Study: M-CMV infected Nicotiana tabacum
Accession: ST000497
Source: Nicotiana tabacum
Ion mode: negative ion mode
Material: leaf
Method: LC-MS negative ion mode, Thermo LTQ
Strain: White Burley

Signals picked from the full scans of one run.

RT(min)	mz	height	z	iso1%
0.63	320.1	5.1e3	-	-
0.63	170.1	5.0e3	-	-
0.63	530.9	4.9e3	-	-
0.63	386.0	4.5e3	-	-
0.63	308.1	4.3e3	-	-
0.63	630.1	4.1e3	-	-
0.63	610.1	4.1e3	-	-
0.63	478.9	3.9e3	-	-
0.63	506.8	3.7e3	-	-
0.63	891.8	3.7e3	1	77
0.63	127.0	3.5e3	-	-
0.63	488.9	3.1e3	-	-
0.63	359.0	3.0e3	-	-
0.63	189.1	2.6e3	-	-
0.63	656.7	2.6e3	-	-
0.64	335.7	6.8e3	-	-
0.64	644.7	6.7e3	1	53
0.64	239.0	6.2e3	-	-
0.64	338.9	5.9e3	-	-
0.64	716.8	5.7e3	-	-
0.64	650.9	5.5e3	1	67
0.64	739.8	5.3e3	-	-
0.64	568.6	4.9e3	-	-
0.64	668.8	4.8e3	-	-
0.64	407.0	4.7e3	-	-
0.64	606.8	4.7e3	1	51
0.64	880.0	4.7e3	1	60
0.64	759.9	4.5e3	-	-
0.64	777.6	4.5e3	-	-
0.64	735.6	4.4e3	-	-
0.64	910.0	4.3e3	-	-
0.64	780.9	4.2e3	1	71
0.64	582.1	4.2e3	-	-
0.64	696.5	4.1e3	-	-
0.64	570.7	4.1e3	-	-
0.64	829.7	4.1e3	-	-
0.64	472.9	4.0e3	-	-
0.64	531.9	4.0e3	-	-
0.64	745.0	4.0e3	-	-
0.64	857.0	3.9e3	1	81
0.64	746.9	3.9e3	-	-
0.64	440.9	3.8e3	-	-
0.64	875.7	3.8e3	1	75
0.64	762.9	3.7e3	-	-
0.64	924.8	3.7e3	-	-
0.64	719.9	3.7e3	-	-
0.64	790.9	3.6e3	-	-
0.64	711.7	3.6e3	-	-
0.64	765.8	3.4e3	1	73
0.64	897.9	3.3e3	-	-
0.64	734.8	3.3e3	-	-
0.64	680.0	3.3e3	-	-
0.64	764.8	3.3e3	-	-
0.64	958.8	3.3e3	-	-
0.64	302.0	3.1e3	-	-
0.64	849.9	3.1e3	-	-
0.64	611.0	3.1e3	-	-
0.64	452.9	3.1e3	-	-
0.64	710.8	3.0e3	-	-
0.64	580.0	2.9e3	-	-
0.64	732.9	2.9e3	-	-
0.64	477.2	2.7e3	-	-
0.64	572.9	2.6e3	-	-
0.64	887.3	2.4e3	-	-
0.64	616.8	2.2e3	-	-
0.64	524.9	2.0e3	-	-
0.64	437.8	6.8e3	-	-
0.64	768.2	6.5e3	-	-
0.64	436.0	6.3e3	-	-
0.64	602.7	6.0e3	-	-
0.64	298.9	5.9e3	-	-
0.64	712.5	5.9e3	-	-
0.64	940.6	5.7e3	1	49
0.64	774.3	5.4e3	-	-
0.64	743.7	5.3e3	-	-
0.64	641.0	5.3e3	-	-
0.64	430.8	5.2e3	-	-
0.64	906.9	5.0e3	-	-
0.64	841.9	5.0e3	1	44
0.64	717.8	4.9e3	-	-
0.64	573.7	4.8e3	-	-
0.64	702.8	4.7e3	-	-
0.64	474.9	4.7e3	-	-
0.64	810.8	4.6e3	1	67
0.64	840.7	4.6e3	-	-
0.64	704.6	4.6e3	-	-
0.64	639.9	4.6e3	-	-
0.64	708.8	4.6e3	1	45
0.64	204.0	4.6e3	-	-
0.64	575.7	4.6e3	-	-
0.64	812.4	4.4e3	-	-
0.64	500.9	4.3e3	-	-
0.64	652.9	4.3e3	-	-
0.64	536.7	4.3e3	-	-
0.64	608.9	4.3e3	-	-
0.64	439.7	4.3e3	-	-
0.64	504.9	4.2e3	-	-
0.64	870.8	4.2e3	-	-
0.64	730.8	4.2e3	-	-
0.64	569.0	4.2e3	-	-
